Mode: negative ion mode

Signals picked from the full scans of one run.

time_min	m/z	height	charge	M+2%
9.63	184.887	1.5e1	-	-
9.63	316.860	1.3e1	-	-
9.64	303.776	3.2e1	-	-
9.64	531.703	2.3e1	-	-
9.64	429.779	2.3e1	-	-
9.64	260.815	2.1e1	-	-
9.64	258.823	1.9e1	-	-
9.64	136.889	1.7e1	-	-
9.64	102.959	1.4e1	-	-
9.66	299.780	1.9e1	-	-
9.66	146.923	1.9e1	-	-
9.68	342.844	2.6e1	-	-
9.68	418.775	2.4e1	-	-
9.68	117.923	1.9e1	-	-
9.68	324.738	1.7e1	-	-
9.68	364.709	1.3e1	-	-
9.68	484.706	1.2e1	-	-
9.68	208.863	1.2e1	-	-
9.68	400.692	8.8e0	-	-
9.69	100.928	2.6e1	-	-
9.69	142.890	2.4e1	-	-
9.69	148.895	2.2e1	-	-
9.69	222.826	1.9e1	-	-
9.69	356.715	1.5e1	-	-
9.69	186.877	1.2e1	-	-
9.69	560.604	9.1e0	-	-
9.69	101.930	8.1e0	-	-
9.69	625.635	7.8e0	-	-
9.71	305.779	3.4e1	-	-
9.71	238.859	1.6e1	-	-
9.71	321.742	1.1e1	-	-
9.73	262.816	2.8e1	-	-
9.73	359.708	1.3e1	-	-
9.74	216.817	1.2e1	-	-
9.74	245.850	1.1e1	-	-
9.74	129.930	8.3e0	-	-
9.78	340.839	2.6e1	-	-
9.78	448.678	1.6e1	-	-
9.78	250.938	1.1e1	-	-
9.78	237.868	9.7e0	-	-
